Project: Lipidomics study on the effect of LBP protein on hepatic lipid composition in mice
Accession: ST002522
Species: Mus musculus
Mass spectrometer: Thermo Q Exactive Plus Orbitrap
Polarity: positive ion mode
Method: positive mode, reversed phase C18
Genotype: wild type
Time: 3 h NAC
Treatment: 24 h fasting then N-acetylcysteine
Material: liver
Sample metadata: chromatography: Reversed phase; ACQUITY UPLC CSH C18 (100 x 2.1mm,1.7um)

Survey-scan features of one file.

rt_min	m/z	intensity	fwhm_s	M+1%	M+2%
10.45	902.8140	6.1e6	7	61	-
10.45	900.7988	5.6e6	7	57	-
10.45	832.5823	3.8e6	11	46	-
10.45	872.7685	3.8e6	19	89	-
10.45	898.7834	3.6e6	5	54	-
10.45	848.7675	2.8e6	9	-	-
10.45	596.5244	2.5e6	5	39	-
10.45	764.5219	2.4e6	7	51	-
10.45	681.4839	2.4e6	8	32	-
10.45	922.7826	2.2e6	7	39	-
10.45	830.5673	2.0e6	8	75	-
10.45	385.2727	1.9e6	9	20	-
10.45	896.7681	1.8e6	9	72	-
10.45	926.8132	1.8e6	8	76	-
10.45	924.7986	1.6e6	10	41	-
10.45	574.5154	1.6e6	4	-	-
10.45	748.5287	1.6e6	6	-	-
10.45	812.5422	1.6e6	21	-	-
10.45	928.8306	1.5e6	14	59	-
10.45	846.7518	1.5e6	15	-	-
10.45	856.5812	1.3e6	10	74	-
10.45	804.5496	1.3e6	5	-	-
10.45	784.6637	1.2e6	4	-	-
10.45	756.5509	1.2e6	7	48	-
10.45	950.8126	1.2e6	5	-	-
10.45	920.7684	1.1e6	5	84	-
10.45	851.7868	1.1e6	5	-	-
10.45	879.8165	9.9e5	20	-	-
10.45	751.5588	9.7e5	9	-	-
10.45	948.7985	8.9e5	9	-	-
10.45	930.8450	8.6e5	9	-	-
10.45	780.5464	7.4e5	4	-	-
10.45	601.4792	6.8e5	5	-	-
10.45	740.5202	5.4e5	7	-	-
10.45	625.5176	4.9e5	7	-	-
10.45	793.5928	4.5e5	21	-	-
10.47	552.5339	8.4e6	5	45	9
10.47	665.5095	7.5e6	5	43	-
10.47	534.5235	4.8e6	7	41	-
10.47	688.5877	3.8e6	5	48	16
10.47	643.5295	2.7e6	5	45	-
10.47	818.6025	2.0e6	7	49	-
10.47	274.2732	8.7e5	33	-	-
10.47	800.5487	8.7e5	13	-	-
10.47	649.5176	7.3e5	7	-	-
10.47	311.2360	6.9e5	7	-	-
10.47	709.5152	6.3e5	8	-	-
10.49	705.4847	6.3e6	7	49	19
10.49	339.2885	5.6e6	7	22	-
10.49	870.7525	6.9e5	18	-	-
10.49	716.5244	5.1e5	12	-	-
10.51	822.6352	9.4e6	7	50	-
10.51	754.5736	7.4e6	7	47	-
10.51	667.5297	4.1e6	7	42	14
10.51	715.5256	6.0e5	7	-	-
10.51	788.5440	5.8e5	14	-	-
10.53	1572.1310	2.7e6	4	80	46
10.53	1538.1120	1.3e6	6	105	-
10.53	1577.1292	1.2e6	8	-	-
10.53	808.6207	1.1e6	4	-	-
10.53	1570.1157	9.5e5	11	-	-
10.53	584.5606	9.3e5	7	46	-
10.55	653.5500	8.5e6	6	44	12
10.55	766.6103	2.9e6	8	50	-
10.55	1594.1759	2.4e6	6	90	73
10.55	736.5844	2.2e6	8	55	-
10.55	895.6880	2.1e6	7	82	28
10.55	1610.1100	1.7e6	4	104	45
10.55	200.1504	1.2e6	7	-	-
10.55	1562.1146	1.1e6	8	86	-
10.55	1586.1157	1.1e6	6	94	-
10.55	200.1561	8.6e5	7	-	-
10.55	1614.1448	7.5e5	4	146	-
10.56	820.5828	8.4e6	8	57	-
10.56	622.5402	3.4e6	8	35	-
10.56	888.6466	2.8e6	8	70	-
10.56	792.6224	1.6e6	8	68	-
10.56	301.2311	1.3e6	8	-	-
10.56	1471.0896	1.1e6	4	100	-
10.56	881.6718	1.1e6	7	58	-
10.56	832.5212	7.5e5	6	83	-
10.56	200.4066	5.8e5	4	-	-
10.58	1632.1917	5.7e6	6	103	58
10.58	1564.1283	5.3e6	6	98	50
10.58	209.6541	3.7e6	6	16	-
10.58	209.6606	2.4e6	6	-	-
10.58	209.9049	2.2e6	6	-	-
10.58	1677.2597	2.0e6	4	-	-
10.58	1608.1920	1.3e6	7	-	-
10.58	209.9112	1.2e6	7	-	-
10.58	496.3390	5.8e5	20	-	-
10.60	860.6120	7.7e6	6	57	-
10.60	629.5499	1.5e6	6	-	-
10.60	884.6131	1.3e6	5	-	-
10.60	876.5846	1.3e6	5	-	-
10.60	848.6521	1.1e6	6	-	-
10.60	215.6546	6.3e5	5	-	-
10.60	1606.1714	6.0e5	12	130	-
10.60	768.5847	4.2e5	10	-	-
10.62	620.4882	7.2e6	5	45	-
10.62	597.4117	3.5e6	5	-	-
10.62	732.5538	2.8e6	9	41	-
10.62	1496.1020	2.2e6	7	90	38
10.62	1166.8790	1.6e6	5	-	-
10.62	578.5493	1.0e6	5	-	-
10.64	760.6394	5.5e6	6	31	-
10.64	724.5249	2.5e6	8	30	-
10.64	1591.1851	1.3e6	5	42	-
10.64	561.5230	1.3e6	7	42	-
10.64	1404.0765	1.1e6	4	-	-
10.64	1522.1175	1.0e6	6	-	-
10.64	846.6351	8.7e5	9	-	-
10.64	803.6632	6.6e5	6	67	-
10.64	925.8023	6.0e5	9	-	-
10.66	774.5397	3.9e6	7	49	-
10.66	1454.0915	3.7e6	5	84	44
10.66	1504.1079	3.2e6	5	116	63
10.66	1546.1176	2.7e6	6	93	50
10.66	611.5403	1.6e6	7	40	-
10.66	853.6775	1.1e6	5	-	-
10.66	747.6399	1.0e6	6	-	-
10.66	502.2922	8.8e5	5	-	-
10.66	716.5949	5.0e5	7	-	-
10.68	1530.1238	3.9e6	5	87	43
10.68	1480.1076	2.8e6	6	91	47
10.68	1556.1454	1.8e6	7	59	-
10.68	1534.1201	1.5e6	5	-	-
10.68	1560.1339	1.1e6	6	-	-
10.68	804.5495	1.0e6	6	48	-
10.68	914.6623	1.0e6	5	-	-
10.68	799.6369	8.2e5	7	-	-
10.68	1536.1268	7.2e5	5	70	89
10.68	805.5915	6.0e5	8	-	-
10.68	1228.7744	5.9e5	8	-	-
10.68	1524.1264	5.7e5	5	-	-
10.68	1616.1938	5.5e5	5	-	-
10.70	820.6199	5.9e6	6	67	-
10.70	876.6459	2.1e6	6	70	-
10.70	1562.1422	9.1e5	6	68	-
10.70	1512.1316	7.0e5	7	69	-
10.70	1566.1785	5.6e5	9	-	-
10.70	890.6589	5.5e5	5	-	-
10.70	840.5707	4.1e5	5	-	-
10.72	639.4951	6.6e6	7	42	8
10.72	750.5389	2.2e6	6	47	-
10.72	1514.1476	1.7e6	8	86	-
10.72	655.4696	1.5e6	6	-	-
10.72	480.3077	8.0e5	8	-	-
10.72	587.5391	7.0e5	6	-	-
10.72	1161.7346	5.1e5	6	-	-
10.72	742.5741	4.2e5	6	-	-
10.72	1210.7352	3.7e5	5	-	-
10.74	1490.1492	3.1e6	5	81	50
10.74	800.5552	2.9e6	9	48	-
10.74	732.5893	2.3e6	6	45	-
10.74	617.5128	1.9e6	9	50	-
10.74	1540.1638	1.7e6	12	80	-
10.76	1524.1909	7.1e6	5	104	54
10.76	691.5255	2.9e6	7	59	-
10.76	313.2728	2.8e6	9	20	-
10.76	705.5619	2.2e6	4	-	-
10.76	807.6349	2.0e6	7	-	-
10.76	301.2222	1.4e6	14	-	-
10.76	715.6066	1.3e6	6	-	-
10.76	806.6341	1.1e6	8	-	-
10.76	1601.2240	7.8e5	7	-	-
10.76	707.5004	7.3e5	5	-	-
10.76	829.6782	5.9e5	5	-	-
10.78	1550.2054	8.3e6	8	91	56
10.78	670.5491	1.1e6	4	-	-
10.78	838.5559	8.6e5	7	-	-
10.78	1470.9011	7.2e5	6	-	-
10.78	872.6105	6.4e5	6	-	-
10.78	1428.1078	6.4e5	5	-	-
10.78	1582.1770	6.1e5	8	78	-
10.80	781.6197	6.1e6	5	47	-
10.80	742.6109	3.4e6	9	50	-
10.80	918.6846	2.6e6	5	45	-
10.80	1178.7600	7.6e5	19	-	-
10.81	1547.2461	2.5e6	7	81	-
10.81	1522.2304	8.2e5	5	-	-
10.83	826.6299	6.7e6	7	59	20
10.83	665.5110	5.3e6	7	52	-
10.83	643.5284	3.7e6	6	51	-
10.83	826.5682	2.5e6	12	61	-
10.83	584.5234	2.4e6	10	28	-
10.83	681.4835	1.9e6	7	-	-
10.83	689.5859	1.4e6	9	-	-
10.83	788.2187	1.3e6	9	-	-
10.83	1453.1206	1.1e6	11	129	58
10.83	1598.2026	7.9e5	6	99	-
10.83	758.6025	6.3e5	8	-	-
10.86	339.2885	4.0e6	8	23	-
10.86	1170.7400	1.4e6	17	-	-
10.86	1542.1720	9.1e5	18	-	-
10.86	361.2727	7.4e5	10	-	-
10.86	1179.7642	5.8e5	28	-	-
10.87	1187.7487	9.4e6	18	65	25
10.87	790.5755	5.8e6	4	58	-
10.87	599.5028	5.5e6	19	40	11
10.87	1516.1650	3.6e6	6	82	44
10.87	846.5969	2.8e6	4	38	-
10.87	1602.2362	1.8e6	7	61	38
10.87	846.6671	1.6e6	7	51	-
10.87	1546.1749	8.9e5	7	-	-
10.89	766.5753	2.8e6	7	47	-
10.89	1584.1910	2.7e6	7	106	52
10.89	788.5044	1.9e6	12	-	-
10.89	1599.2831	1.7e6	7	82	53
10.89	655.5663	1.5e6	4	-	-
10.89	832.6508	1.4e6	13	-	-
10.89	970.7148	1.3e6	5	-	-
10.89	1626.2358	9.2e5	9	-	-
10.91	754.6184	5.1e6	6	55	-
10.91	734.6051	3.0e6	8	32	-
10.91	202.9133	2.9e6	6	18	-
10.91	714.6025	2.7e6	7	-	-
10.91	669.5447	2.5e6	6	-	-
10.91	822.6344	2.1e6	8	56	-
10.91	202.9194	2.1e6	6	-	-
10.91	818.5644	1.8e6	6	41	-
10.91	203.1643	1.5e6	6	-	-
10.91	203.1702	1.2e6	7	-	-
10.91	817.6818	9.4e5	4	-	-
10.91	1251.8288	9.3e5	7	-	-
10.91	1232.8032	8.0e5	28	-	-
10.91	765.5269	6.4e5	9	-	-
10.91	387.2881	5.3e5	10	-	-
10.93	833.6494	9.1e6	7	59	16
10.93	522.5963	3.8e6	6	45	-
10.93	691.5259	3.6e6	8	58	13
10.93	860.6130	1.4e6	6	49	-
10.93	707.5015	1.1e6	8	63	-
10.93	849.6176	8.3e5	6	-	-
10.93	1190.7604	7.9e5	14	-	-
10.93	589.4798	6.1e5	6	-	-
10.93	311.2571	5.4e5	14	-	-
10.95	781.6261	7.4e5	12	-	-
10.95	856.5821	6.1e5	7	-	-
10.97	812.6120	3.0e6	9	41	-
10.97	807.6347	2.3e6	6	48	-
10.97	872.6758	1.6e6	5	74	-
10.97	1210.7330	1.2e6	20	-	-
10.97	438.4657	7.2e5	5	-	-
10.97	780.5506	5.8e5	13	-	-
10.97	718.5747	3.5e5	6	-	-
10.99	845.6460	2.3e6	7	-	-
10.99	1169.7391	1.9e6	17	-	-
10.99	203.6545	1.3e6	8	-	-
10.99	203.6602	8.5e5	8	-	-
10.99	203.9054	7.0e5	7	-	-
10.99	928.8315	6.6e5	13	-	-
10.99	203.9109	4.3e5	5	-	-
11.01	804.5895	4.1e6	6	47	-
11.01	672.5566	1.9e6	6	-	-
11.01	890.6616	1.6e6	7	59	-
11.01	806.6448	1.6e6	7	-	-
11.01	905.8337	8.3e5	10	-	-
11.01	851.7883	7.3e5	8	-	-
11.03	1207.9997	8.6e6	6	83	35
11.03	824.6587	5.2e6	6	61	18
11.03	639.5741	2.5e6	5	-	-
11.03	1209.7307	1.5e6	28	-	-
11.03	1237.7619	8.3e5	17	-	-
11.03	813.5452	7.3e5	7	-	-
11.03	920.7687	6.5e5	38	-	-
11.05	593.5136	6.5e6	6	37	-
11.05	730.5732	6.2e6	7	50	-
11.05	798.6380	2.3e6	9	51	-
11.05	263.2364	1.8e6	10	-	-
11.05	285.2208	1.0e6	7	-	-
11.05	286.2368	5.1e5	12	-	-
11.05	766.5363	4.8e5	7	-	-
11.07	840.6440	9.0e6	15	52	13
11.07	1154.0748	6.8e6	4	78	39
11.07	1132.0932	4.7e6	4	65	-
11.07	846.6387	3.9e6	8	57	-
11.07	667.6702	3.8e6	7	56	-
11.07	530.5281	3.7e6	6	31	-
11.07	653.6542	3.3e6	5	46	-
11.07	604.5069	3.1e6	7	54	-
11.07	264.2681	3.0e6	5	-	-
11.07	611.6038	2.0e6	4	-	-
11.07	282.2785	1.3e6	16	-	-
11.07	624.6044	1.2e6	9	-	-
11.07	639.6383	9.8e5	7	-	-
11.07	625.6022	9.8e5	4	-	-
11.07	792.5887	9.0e5	7	-	-
11.07	698.5703	8.3e5	6	-	-
11.07	923.7869	6.1e5	52	-	-
11.07	245.2258	5.4e5	8	-	-
11.07	820.6229	5.3e5	8	-	-
11.07	275.2764	4.0e5	8	-	-
11.08	822.6346	2.6e6	8	51	-
11.08	856.6801	2.4e6	5	45	-
11.08	800.5544	1.1e6	9	-	-
11.08	337.2845	4.0e5	4	-	-
11.10	1207.0538	7.5e6	6	80	35
11.10	793.6126	5.5e6	7	53	24
11.10	1234.0182	3.6e6	5	80	36
11.10	833.6028	1.1e6	8	-	-
11.10	742.5352	8.6e5	8	-	-
11.10	792.6458	8.3e5	7	-	-
11.10	780.6257	7.4e5	13	-	-
11.12	680.4785	1.8e6	13	-	-
11.12	1230.7894	1.6e6	23	77	-
11.12	690.5437	1.4e6	5	-	-
11.12	1213.7639	7.2e5	28	77	-
11.12	295.2261	4.1e5	28	-	-
11.14	1260.0319	9.4e6	7	95	45
11.14	852.6462	5.5e6	7	52	18
11.14	754.5740	5.2e6	8	47	-
11.14	1255.7941	8.8e5	21	39	-
11.14	876.6441	7.9e5	6	-	-
11.14	877.6474	7.7e5	6	-	-
11.14	282.9138	6.4e5	6	-	-
11.14	358.3671	6.2e5	50	-	-
11.14	338.3409	4.7e5	27	-	-
11.14	302.3044	4.4e5	16	-	-
11.14	279.2311	3.5e5	46	-	-
11.16	844.6436	5.3e6	7	62	-
11.16	827.6167	1.4e6	6	-	-
11.16	818.6423	8.2e5	6	-	-
11.16	782.6467	5.8e5	6	-	-
11.18	849.6001	1.2e6	4	-	-
11.18	685.5586	4.0e5	15	-	-
11.20	756.6330	6.7e6	7	58	14
11.20	778.6159	3.7e6	7	47	-
11.20	665.5095	2.9e6	8	43	-
11.20	605.5507	1.8e6	7	-	-
11.20	774.5932	1.3e6	16	-	-
11.20	738.6263	1.2e6	5	-	-
11.20	872.6747	1.2e6	7	-	-
11.20	1493.1309	6.0e5	4	-	-
11.21	712.5870	8.2e6	7	53	-
11.21	716.5584	5.3e6	7	26	8
11.21	822.5989	2.8e6	7	51	-
11.21	874.6668	1.5e6	6	53	-
11.21	1337.8652	1.3e6	5	80	-
11.21	648.5544	8.1e5	7	-	-
11.21	1359.8445	7.1e5	6	-	-
11.21	788.6677	6.6e5	6	-	-
11.21	731.6063	5.5e5	12	-	-
11.21	800.6137	5.2e5	16	58	-
11.21	733.5171	4.8e5	7	-	-
11.23	592.5662	9.5e6	6	40	10
11.23	574.5544	4.2e6	6	46	12
11.23	618.5822	4.0e6	6	46	-
11.23	766.5743	3.2e6	7	57	-
11.23	614.5480	2.1e6	6	47	-
11.23	642.5440	1.9e6	6	48	-
11.23	600.5719	1.4e6	7	45	-
11.23	717.5395	1.1e6	7	73	-
11.23	792.5893	1.1e6	6	-	-
11.23	818.5633	8.9e5	4	-	-
11.23	740.6182	7.8e5	6	-	-
11.23	700.5623	6.5e5	6	-	-
11.23	647.5021	5.3e5	11	-	-
11.23	1233.0669	5.0e5	5	-	-
11.26	714.6009	3.7e6	7	48	12
11.26	385.2728	7.0e5	9	-	-
11.26	783.6320	4.9e5	5	-	-
11.28	691.5265	8.2e6	8	47	12
11.28	848.6519	4.3e6	9	60	21
11.28	828.6911	4.0e6	5	64	17
11.28	908.6476	2.5e6	5	57	-
11.28	734.6133	2.5e6	5	45	-
11.28	739.5692	2.0e6	5	46	-
11.28	824.6518	1.7e6	9	56	-
11.28	707.5007	1.6e6	8	-	-
11.28	1506.8989	7.2e5	5	70	-
11.28	1287.0508	3.7e5	11	-	-
11.30	830.6467	6.8e6	6	53	14
11.30	1484.9176	2.3e6	6	81	42
11.30	790.6552	1.2e6	5	58	-
11.30	668.5609	7.9e5	8	-	-
11.30	1501.9431	7.7e5	5	88	-
11.30	1311.8484	7.7e5	5	101	-
11.30	930.8447	7.4e5	39	-	-
11.30	950.8146	6.9e5	38	54	-
11.30	853.7221	6.1e5	8	57	-
11.30	666.6384	5.8e5	8	-	-
11.30	1333.8311	5.0e5	5	-	-
11.30	851.7876	4.8e5	42	55	-
11.30	847.7562	4.6e5	39	-	-
11.30	952.8283	4.2e5	38	-	-
11.30	949.8022	4.1e5	36	-	-
11.30	890.6614	3.8e5	9	64	-
11.32	772.5839	7.8e6	15	46	-
11.32	765.5769	1.2e6	43	-	-
11.32	676.5291	6.0e5	6	-	-
11.32	848.6144	4.0e5	6	79	-
11.32	639.4959	3.7e5	24	51	-
11.32	819.6450	3.7e5	10	-	-
11.34	813.6823	8.4e6	7	49	16
11.34	644.5972	6.4e6	6	45	11
11.34	864.6461	4.5e6	8	59	-
11.34	821.6493	3.8e6	6	-	-
11.34	666.5784	2.7e6	6	51	-
11.34	626.5870	1.8e6	6	45	-
